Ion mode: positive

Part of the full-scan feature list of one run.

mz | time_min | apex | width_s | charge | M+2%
284.295 | 8.22 | 3.7e4 | 4 | 1 | 3
473.298 | 8.22 | 5.1e4 | 3 | 1 | -
451.316 | 8.22 | 2.5e4 | 3 | 1 | -
361.234 | 8.23 | 1.6e4 | 33 | - | -
433.269 | 8.23 | 7.0e3 | 16 | 1 | -
816.591 | 8.23 | 6.0e3 | 3 | - | -
229.139 | 8.24 | 1.0e4 | 4 | - | -
788.606 | 8.24 | 6.3e3 | 8 | - | -
582.368 | 8.24 | 6.1e3 | 12 | - | -
354.284 | 8.25 | 8.2e3 | 60 | - | -
610.579 | 8.26 | 6.4e3 | 3 | 1 | -
473.263 | 8.28 | 1.2e4 | 8 | 1 | -
428.335 | 8.28 | 9.0e3 | 26 | - | -
236.070 | 8.28 | 7.0e3 | 34 | - | -
336.324 | 8.29 | 1.5e4 | 3 | 1 | -
136.021 | 8.29 | 6.3e3 | 169 | - | -
359.239 | 8.30 | 8.6e3 | 72 | - | -
568.427 | 8.30 | 7.8e3 | 3 | 1 | 21
125.086 | 8.31 | 2.3e4 | 5 | - | -
220.026 | 8.31 | 5.5e3 | 5 | - | -
516.386 | 8.32 | 5.7e3 | 28 | - | -
229.142 | 8.33 | 1.1e4 | 4 | - | -
425.214 | 8.36 | 1.3e4 | 64 | - | -
341.303 | 8.36 | 1.4e4 | 3 | 1 | -
280.095 | 8.36 | 5.3e3 | 9 | - | -
762.587 | 8.37 | 8.1e3 | 15 | - | -
312.089 | 8.37 | 6.5e3 | 4 | 1 | 19
633.147 | 8.38 | 1.5e4 | 2 | 1 | 40
371.102 | 8.38 | 7.5e3 | 3 | - | -
355.069 | 8.38 | 5.8e3 | 2 | 1 | -
220.023 | 8.38 | 5.7e3 | 4 | - | -
685.433 | 8.39 | 8.6e3 | 14 | 1 | -
357.138 | 8.39 | 8.6e3 | 73 | - | -
522.597 | 8.41 | 1.6e4 | 4 | 1 | 7
354.284 | 8.41 | 7.1e3 | 23 | - | -
229.139 | 8.41 | 1.1e4 | 6 | - | -
299.138 | 8.42 | 8.6e3 | 3 | 1 | -
663.452 | 8.44 | 1.4e4 | 15 | - | -
708.504 | 8.44 | 1.8e4 | 14 | 1 | 10
776.586 | 8.44 | 6.7e3 | 4 | 1 | -
811.597 | 8.44 | 6.7e3 | 10 | - | -
247.167 | 8.45 | 6.6e3 | 11 | - | -
732.559 | 8.46 | 1.6e4 | 4 | 1 | -
737.515 | 8.46 | 5.7e3 | 4 | 1 | -
567.378 | 8.47 | 8.1e3 | 3 | 1 | 12
688.533 | 8.48 | 2.0e4 | 4 | 1 | 10
693.490 | 8.48 | 1.1e4 | 4 | 1 | 9
644.508 | 8.50 | 2.5e4 | 4 | 1 | -
649.463 | 8.50 | 1.8e4 | 4 | 1 | 7
220.026 | 8.50 | 6.6e3 | 6 | - | -
279.093 | 8.51 | 5.6e4 | 27 | 1 | -
209.201 | 8.51 | 2.4e4 | 2 | - | -
332.330 | 8.51 | 1.8e4 | 3 | - | -
284.293 | 8.51 | 1.7e4 | 3 | - | -
241.880 | 8.51 | 8.9e3 | 3 | - | -
366.375 | 8.51 | 8.5e3 | 3 | - | -
167.991 | 8.51 | 5.8e3 | 4 | - | -
605.437 | 8.51 | 3.6e4 | 3 | 1 | -
600.483 | 8.51 | 2.4e4 | 4 | 1 | 7
247.163 | 8.51 | 6.4e3 | 6 | - | -
561.412 | 8.52 | 4.3e4 | 3 | 1 | 6
556.456 | 8.52 | 2.1e4 | 3 | 1 | 7
473.360 | 8.52 | 1.7e4 | 4 | 1 | -
261.130 | 8.52 | 1.2e4 | 29 | - | -
540.464 | 8.52 | 1.1e4 | 2 | - | -
584.487 | 8.52 | 9.9e3 | 4 | 1 | 9
606.439 | 8.52 | 9.9e3 | 4 | - | -
512.430 | 8.52 | 7.9e3 | 4 | 1 | -
628.511 | 8.52 | 6.0e3 | 4 | 1 | -
517.386 | 8.52 | 3.7e4 | 4 | 1 | 5
149.082 | 8.54 | 6.7e3 | 51 | - | -
621.433 | 8.55 | 5.1e3 | 7 | - | -
149.023 | 8.59 | 1.8e4 | 5 | - | -
429.239 | 8.59 | 9.8e3 | 4 | 1 | 13
165.112 | 8.59 | 5.8e3 | 42 | - | -
413.474 | 8.59 | 3.5e4 | 3 | 1 | -
261.133 | 8.59 | 1.2e4 | 3 | - | -
247.163 | 8.59 | 6.3e3 | 3 | - | -
236.070 | 8.59 | 6.2e3 | 13 | - | -
121.028 | 8.59 | 5.4e3 | 4 | - | -
248.055 | 8.60 | 5.1e3 | 5 | - | -
550.627 | 8.62 | 1.0e4 | 5 | - | -
401.338 | 8.64 | 7.6e3 | 3 | 1 | -
625.387 | 8.64 | 7.4e3 | 8 | 1 | 11
305.156 | 8.65 | 6.2e3 | 34 | - | -
261.130 | 8.66 | 1.2e4 | 44 | - | -
459.301 | 8.66 | 1.1e4 | 3 | 1 | -
220.023 | 8.66 | 7.0e3 | 13 | - | -
481.281 | 8.66 | 6.1e3 | 3 | 1 | -
504.357 | 8.67 | 5.9e3 | 4 | 1 | -
234.040 | 8.67 | 2.3e4 | 151 | - | -
247.163 | 8.68 | 5.2e3 | 5 | - | -
248.055 | 8.69 | 5.2e3 | 3 | - | -
229.139 | 8.70 | 1.1e4 | 5 | - | -
166.102 | 8.73 | 9.4e3 | 2 | - | -
229.142 | 8.77 | 9.6e3 | 8 | - | -
786.602 | 8.78 | 7.4e3 | 5 | - | -
220.023 | 8.79 | 6.5e3 | 10 | - | -
165.113 | 8.80 | 5.3e3 | 19 | - | -
220.026 | 8.81 | 7.2e3 | 7 | - | -
217.104 | 8.82 | 1.4e4 | 21 | - | -
312.327 | 8.83 | 1.7e4 | 4 | 1 | 4
229.139 | 8.85 | 8.5e3 | 4 | - | -
441.297 | 8.86 | 1.3e4 | 7 | 1 | -
419.314 | 8.86 | 5.5e3 | 7 | - | -
576.408 | 8.92 | 7.5e3 | 83 | - | -
229.139 | 8.95 | 7.6e3 | 5 | - | -
209.200 | 9.00 | 2.2e4 | 2 | - | -
312.325 | 9.00 | 1.3e4 | 2 | - | -
310.308 | 9.00 | 1.0e4 | 2 | - | -
140.999 | 9.00 | 8.3e3 | 1 | - | -
167.992 | 9.00 | 6.1e3 | 2 | - | -
280.094 | 9.00 | 5.5e3 | 10 | - | -
455.312 | 9.05 | 5.7e3 | 7 | 1 | -
217.107 | 9.07 | 1.4e4 | 3 | - | -
220.023 | 9.07 | 6.3e3 | 5 | 1 | -
147.931 | 9.12 | 2.6e4 | 62 | - | -
220.023 | 9.14 | 6.0e3 | 13 | - | -
149.931 | 9.16 | 2.4e4 | 62 | - | -
537.342 | 9.21 | 6.1e3 | 3 | - | -
229.142 | 9.23 | 7.9e3 | 2 | - | -
229.139 | 9.28 | 8.5e3 | 10 | - | -
220.023 | 9.39 | 5.7e3 | 3 | - | -
229.142 | 9.43 | 8.2e3 | 2 | - | -
429.371 | 9.44 | 8.3e3 | 4 | 1 | -
165.112 | 9.50 | 5.4e3 | 31 | - | -
312.324 | 9.50 | 1.0e4 | 2 | - | -
140.999 | 9.50 | 9.3e3 | 2 | - | -
310.310 | 9.50 | 9.2e3 | 1 | - | -
280.095 | 9.50 | 8.1e3 | 2 | - | -
167.993 | 9.50 | 7.8e3 | 2 | - | -
123.091 | 9.51 | 1.6e4 | 146 | - | -
220.023 | 9.51 | 6.3e3 | 13 | - | -
229.139 | 9.52 | 1.0e4 | 9 | - | -
488.355 | 9.52 | 5.6e3 | 63 | 1 | 7
581.364 | 9.52 | 5.4e3 | 54 | 1 | 12
229.142 | 9.53 | 9.2e3 | 6 | - | -
149.081 | 9.56 | 5.5e3 | 3 | - | -
229.139 | 9.67 | 9.2e3 | 23 | - | -
220.026 | 9.67 | 5.2e3 | 2 | - | -
217.104 | 9.68 | 1.5e4 | 52 | - | -
220.023 | 9.71 | 5.7e3 | 8 | - | -
229.142 | 9.76 | 9.1e3 | 3 | - | -
359.239 | 9.81 | 5.0e3 | 21 | - | -
416.359 | 9.87 | 7.7e3 | 4 | 1 | -
416.363 | 9.88 | 8.2e3 | 6 | 1 | -
220.023 | 9.89 | 6.0e3 | 4 | 1 | -
304.300 | 10.00 | 4.5e4 | 2 | - | -
209.200 | 10.00 | 2.1e4 | 1 | - | -
338.342 | 10.00 | 1.0e4 | 2 | - | -
316.928 | 10.00 | 9.2e3 | 2 | - | -
393.210 | 10.00 | 8.2e3 | 2 | - | -
167.992 | 10.00 | 7.8e3 | 2 | - | -
310.308 | 10.00 | 7.2e3 | 2 | - | -
318.928 | 10.00 | 5.2e3 | 3 | - | -
124.202 | 10.01 | 9.0e3 | 106 | - | -
782.565 | 10.01 | 5.9e3 | 52 | 1 | -
581.368 | 10.01 | 6.0e3 | 6 | - | -
236.070 | 10.01 | 5.8e3 | 25 | - | -
165.113 | 10.03 | 5.7e3 | 41 | - | -
229.139 | 10.08 | 9.8e3 | 6 | - | -
581.364 | 10.08 | 5.5e3 | 7 | - | -
217.107 | 10.10 | 1.7e4 | 4 | - | -
236.070 | 10.11 | 5.1e3 | 3 | - | -
220.023 | 10.12 | 5.7e3 | 6 | 1 | -
229.142 | 10.12 | 1.0e4 | 6 | - | -
518.491 | 10.12 | 8.0e3 | 5 | 1 | 10
558.485 | 10.13 | 1.5e4 | 5 | 1 | 9
361.233 | 10.15 | 7.2e3 | 43 | 1 | -
782.562 | 10.17 | 5.1e3 | 15 | - | -
236.070 | 10.17 | 6.1e3 | 3 | - | -
137.107 | 10.18 | 5.1e3 | 145 | - | -
430.378 | 10.20 | 4.3e4 | 5 | 1 | 3
229.139 | 10.21 | 1.0e4 | 14 | - | -
220.023 | 10.23 | 5.8e3 | 14 | - | -
165.111 | 10.25 | 5.0e3 | 4 | - | -
581.360 | 10.27 | 5.2e3 | 6 | - | -
236.070 | 10.29 | 5.4e3 | 2 | - | -
305.159 | 10.48 | 6.3e3 | 2 | - | -
279.093 | 10.50 | 4.4e4 | 1 | - | -
369.352 | 10.50 | 3.8e4 | 1 | 1 | -
310.310 | 10.50 | 1.0e4 | 1 | - | -
140.998 | 10.50 | 9.5e3 | 1 | - | -
316.930 | 10.50 | 6.6e3 | 2 | - | -
111.091 | 10.51 | 2.1e4 | 4 | 1 | -
150.102 | 10.51 | 9.3e3 | 7 | - | -
109.075 | 10.51 | 7.8e3 | 145 | - | -
406.324 | 10.52 | 5.6e3 | 4 | - | -
97.076 | 10.53 | 1.1e4 | 5 | - | -
125.086 | 10.53 | 3.9e4 | 7 | - | -
102.128 | 10.55 | 3.9e4 | 6 | 1 | -
185.114 | 10.56 | 1.1e4 | 4 | - | -
338.341 | 10.56 | 5.1e3 | 5 | - | -
229.139 | 10.57 | 1.6e4 | 4 | - | -
254.141 | 10.57 | 5.4e3 | 3 | - | -
106.059 | 10.58 | 2.9e4 | 2 | - | -
361.235 | 10.58 | 2.8e4 | 3 | - | -
359.240 | 10.58 | 2.1e4 | 3 | - | -
236.070 | 10.58 | 1.5e4 | 6 | - | -
145.265 | 10.58 | 1.4e4 | 1 | - | -
149.931 | 10.58 | 1.4e4 | 2 | - | -
121.965 | 10.58 | 1.4e4 | 2 | - | -
447.903 | 10.58 | 1.3e4 | 2 | 1 | -
301.073 | 10.58 | 1.0e4 | 3 | - | -
326.877 | 10.58 | 9.7e3 | 3 | - | -
425.212 | 10.58 | 7.8e3 | 3 | 1 | -
441.298 | 10.58 | 7.7e3 | 3 | 1 | -
243.941 | 10.58 | 6.8e3 | 2 | - | -
337.104 | 10.58 | 5.9e3 | 3 | - | -
191.128 | 10.58 | 5.9e3 | 6 | - | -
165.112 | 10.58 | 4.7e4 | 2 | - | -
625.389 | 10.58 | 4.6e4 | 2 | 1 | -
118.122 | 10.58 | 3.5e4 | 6 | - | -
669.416 | 10.58 | 2.6e4 | 2 | 1 | -
166.107 | 10.58 | 2.2e4 | 6 | - | -
138.102 | 10.58 | 1.4e4 | 7 | - | -
713.441 | 10.58 | 1.2e4 | 2 | 1 | -
532.382 | 10.58 | 1.2e4 | 4 | 1 | -
189.113 | 10.58 | 1.1e4 | 6 | - | -
463.219 | 10.58 | 8.5e3 | 2 | - | -
204.124 | 10.58 | 7.7e3 | 3 | - | -
177.113 | 10.58 | 6.6e3 | 6 | - | -
488.358 | 10.58 | 6.3e3 | 6 | - | -
190.107 | 10.58 | 5.9e3 | 7 | - | -
100.112 | 10.58 | 5.6e3 | 6 | - | -
136.086 | 10.58 | 5.3e3 | 1 | - | -
515.887 | 10.58 | 5.2e3 | 2 | - | -
583.881 | 10.58 | 5.0e3 | 2 | - | -
158.964 | 10.59 | 4.1e4 | 3 | - | -
217.104 | 10.59 | 2.3e4 | 5 | - | -
148.087 | 10.59 | 2.0e4 | 2 | - | -
576.407 | 10.59 | 1.5e4 | 3 | - | -
620.435 | 10.59 | 1.2e4 | 2 | 1 | -
664.462 | 10.59 | 8.0e3 | 3 | - | -
162.102 | 10.59 | 7.6e3 | 6 | - | -
610.180 | 10.59 | 6.5e3 | 3 | - | -
305.158 | 10.59 | 5.9e4 | 2 | - | -
261.130 | 10.59 | 5.8e4 | 2 | - | -
393.209 | 10.59 | 2.9e4 | 2 | - | -
309.087 | 10.59 | 1.9e4 | 1 | - | -
900.567 | 10.59 | 1.7e4 | 1 | - | -
163.097 | 10.59 | 1.4e4 | 7 | - | -
918.544 | 10.59 | 9.7e3 | 2 | - | -
327.201 | 10.59 | 7.3e3 | 4 | - | -
370.240 | 10.59 | 7.1e3 | 2 | - | -
213.112 | 10.59 | 6.0e3 | 4 | - | -
808.867 | 10.60 | 5.3e4 | 1 | - | -
723.493 | 10.60 | 4.7e4 | 2 | - | -
912.522 | 10.60 | 3.6e4 | 1 | - | -
818.601 | 10.60 | 3.6e4 | 1 | 1 | 18
964.531 | 10.60 | 2.5e4 | 1 | - | -
848.542 | 10.60 | 2.0e4 | 2 | - | -
749.508 | 10.60 | 2.0e4 | 2 | - | -
728.568 | 10.60 | 2.0e4 | 1 | - | -
775.545 | 10.60 | 1.3e4 | 1 | 2 | -
344.302 | 10.60 | 1.1e4 | 2 | - | -
817.588 | 10.60 | 9.2e3 | 1 | - | -
802.519 | 10.60 | 5.5e3 | 2 | - | -
793.065 | 10.60 | 6.0e4 | 1 | 1 | -
806.568 | 10.60 | 6.0e4 | 2 | 1 | -
198.940 | 10.60 | 5.1e4 | 2 | - | -
232.927 | 10.60 | 5.1e4 | 2 | - | -
759.568 | 10.60 | 4.7e4 | 1 | - | -
870.546 | 10.60 | 4.3e4 | 2 | 1 | -
768.552 | 10.60 | 4.3e4 | 2 | 1 | -
273.917 | 10.60 | 3.9e4 | 2 | - | -
474.832 | 10.60 | 3.7e4 | 2 | - | -
424.779 | 10.60 | 3.4e4 | 2 | 2 | -
494.806 | 10.60 | 3.4e4 | 2 | - | -
362.234 | 10.60 | 3.3e4 | 2 | 1 | -
763.608 | 10.60 | 3.1e4 | 2 | - | -
794.594 | 10.60 | 2.7e4 | 2 | - | -
805.568 | 10.60 | 2.7e4 | 1 | 2 | -
385.902 | 10.60 | 2.5e4 | 1 | - | -
770.614 | 10.60 | 2.5e4 | 2 | 1 | 80
398.765 | 10.60 | 2.0e4 | 2 | 2 | -
529.726 | 10.60 | 1.8e4 | 1 | - | -
336.221 | 10.60 | 1.7e4 | 2 | - | -
328.895 | 10.60 | 1.5e4 | 1 | - | -
362.885 | 10.60 | 1.5e4 | 2 | - | -
223.987 | 10.60 | 1.4e4 | 5 | - | -
718.575 | 10.60 | 1.4e4 | 2 | - | -
804.559 | 10.60 | 1.4e4 | 1 | - | -
754.543 | 10.60 | 1.4e4 | 2 | - | -
822.642 | 10.60 | 1.4e4 | 2 | - | -
234.883 | 10.60 | 1.4e4 | 2 | - | -
814.691 | 10.60 | 1.4e4 | 2 | - | -
828.538 | 10.60 | 1.3e4 | 2 | 1 | -
399.974 | 10.60 | 1.3e4 | 1 | - | -
815.692 | 10.60 | 1.2e4 | 2 | - | -
974.491 | 10.60 | 1.1e4 | 2 | - | -
717.590 | 10.60 | 1.1e4 | 1 | - | -
814.052 | 10.60 | 1.0e4 | 1 | - | -
790.512 | 10.60 | 9.9e3 | 2 | - | -
453.786 | 10.60 | 8.7e3 | 2 | - | -
838.628 | 10.60 | 8.1e3 | 2 | - | -
200.936 | 10.60 | 7.7e3 | 1 | - | -
716.518 | 10.60 | 7.7e3 | 2 | - | -
729.586 | 10.60 | 6.8e3 | 2 | - | -
544.339 | 10.60 | 6.5e3 | 1 | - | -
364.263 | 10.60 | 6.1e3 | 2 | - | -
858.575 | 10.60 | 5.8e3 | 1 | - | -
391.778 | 10.61 | 4.9e4 | 2 | 2 | -
395.757 | 10.61 | 4.6e4 | 2 | 2 | -
321.209 | 10.61 | 4.4e4 | 2 | 1 | -
386.761 | 10.61 | 4.2e4 | 2 | 2 | -
372.272 | 10.61 | 4.1e4 | 2 | 1 | -
404.788 | 10.61 | 3.8e4 | 1 | 2 | -
750.536 | 10.61 | 3.7e4 | 2 | 1 | -
789.625 | 10.61 | 3.5e4 | 2 | - | -
184.072 | 10.61 | 3.4e4 | 2 | - | -
319.193 | 10.61 | 3.0e4 | 2 | - | -
746.598 | 10.61 | 2.9e4 | 2 | - | -
408.774 | 10.61 | 2.9e4 | 2 | 2 | -
797.628 | 10.61 | 2.4e4 | 2 | - | -
425.783 | 10.61 | 2.3e4 | 2 | - | -
143.980 | 10.61 | 2.2e4 | 2 | - | -
502.294 | 10.61 | 2.0e4 | 2 | - | -
403.756 | 10.61 | 2.0e4 | 2 | - | -
339.219 | 10.61 | 1.9e4 | 2 | - | -
742.536 | 10.61 | 1.8e4 | 2 | 1 | -
456.761 | 10.61 | 1.7e4 | 2 | 2 | -
700.525 | 10.61 | 1.7e4 | 2 | 1 | -
778.557 | 10.61 | 1.5e4 | 1 | - | -
381.743 | 10.61 | 1.4e4 | 2 | 2 | -
490.812 | 10.61 | 1.3e4 | 3 | - | -
223.990 | 10.61 | 1.3e4 | 3 | - | -
830.565 | 10.61 | 1.3e4 | 2 | - | -
361.272 | 10.61 | 1.3e4 | 2 | - | -
426.316 | 10.61 | 1.2e4 | 2 | - | -
401.770 | 10.61 | 1.2e4 | 2 | - | -
346.256 | 10.61 | 1.2e4 | 2 | - | -
382.751 | 10.61 | 1.1e4 | 2 | - | -
469.770 | 10.61 | 1.1e4 | 2 | - | -
394.750 | 10.61 | 1.0e4 | 2 | 2 | -
738.531 | 10.61 | 9.5e3 | 2 | - | -
548.405 | 10.61 | 9.2e3 | 1 | - | -
523.208 | 10.61 | 9.0e3 | 2 | - | -
303.505 | 10.61 | 8.6e3 | 2 | - | -
611.535 | 10.61 | 8.3e3 | 2 | - | -
416.780 | 10.61 | 8.2e3 | 2 | - | -
973.486 | 10.61 | 8.0e3 | 2 | - | -
312.918 | 10.61 | 7.3e3 | 2 | - | -
575.497 | 10.61 | 6.9e3 | 3 | - | -
462.828 | 10.61 | 6.8e3 | 2 | - | -
418.294 | 10.61 | 6.8e3 | 2 | - | -
406.793 | 10.61 | 5.8e3 | 1 | - | -
102.954 | 10.61 | 5.7e3 | 2 | - | -
289.922 | 10.61 | 5.3e3 | 3 | - | -
271.916 | 10.61 | 4.9e4 | 2 | - | -
230.889 | 10.61 | 4.5e4 | 2 | - | -
247.891 | 10.61 | 4.4e4 | 2 | - | -
100.957 | 10.61 | 3.5e4 | 2 | - | -
407.755 | 10.61 | 2.7e4 | 3 | 2 | -
577.518 | 10.61 | 2.3e4 | 3 | 1 | -
627.531 | 10.61 | 2.3e4 | 2 | 1 | -
603.532 | 10.61 | 1.8e4 | 3 | 1 | -
167.984 | 10.61 | 1.7e4 | 3 | - | -
299.887 | 10.61 | 1.6e4 | 3 | - | -
331.841 | 10.61 | 1.5e4 | 2 | - | -
248.897 | 10.61 | 1.4e4 | 2 | - | -
173.928 | 10.61 | 9.5e3 | 7 | - | -
578.529 | 10.61 | 9.3e3 | 3 | - | -
369.741 | 10.61 | 8.8e3 | 2 | - | -
421.781 | 10.61 | 8.5e3 | 2 | - | -
485.735 | 10.61 | 7.8e3 | 3 | - | -
601.522 | 10.61 | 7.7e3 | 3 | - | -
605.549 | 10.61 | 7.4e3 | 3 | - | -
411.765 | 10.61 | 7.1e3 | 2 | - | -
360.848 | 10.61 | 7.0e3 | 2 | - | -
629.546 | 10.61 | 6.1e3 | 3 | - | -
132.902 | 10.61 | 5.7e3 | 3 | - | -
165.986 | 10.62 | 4.4e4 | 3 | - | -
163.990 | 10.62 | 2.5e4 | 2 | - | -
124.956 | 10.62 | 2.1e4 | 4 | - | -
260.922 | 10.62 | 1.6e4 | 2 | - | -
481.235 | 10.62 | 1.3e4 | 2 | 2 | -
347.818 | 10.62 | 1.1e4 | 15 | - | -
463.261 | 10.62 | 6.5e3 | 2 | - | -
303.884 | 10.62 | 1.4e4 | 6 | - | -
182.961 | 10.62 | 1.4e4 | 2 | - | -
91.504 | 10.62 | 1.3e4 | 5 | - | -
99.512 | 10.62 | 1.1e4 | 5 | - | -
108.960 | 10.62 | 7.3e3 | 6 | - | -
96.961 | 10.63 | 5.6e4 | 8 | - | -
90.507 | 10.63 | 3.2e4 | 5 | - | -
369.351 | 10.63 | 1.7e4 | 5 | - | -
126.970 | 10.63 | 1.3e4 | 4 | - | -
186.955 | 10.63 | 1.3e4 | 6 | - | -
261.888 | 10.63 | 7.6e3 | 4 | - | -
117.958 | 10.63 | 6.9e3 | 5 | - | -
184.985 | 10.63 | 5.9e3 | 8 | - | -
100.510 | 10.63 | 5.1e3 | 4 | - | -
225.911 | 10.63 | 3.1e4 | 3 | 1 | -
174.954 | 10.63 | 2.7e4 | 3 | - | -
115.962 | 10.63 | 1.9e4 | 5 | - | -
133.928 | 10.63 | 1.4e4 | 3 | - | -
278.891 | 10.63 | 1.4e4 | 5 | - | -
197.915 | 10.63 | 1.0e4 | 3 | - | -
238.943 | 10.63 | 1.0e4 | 4 | - | -
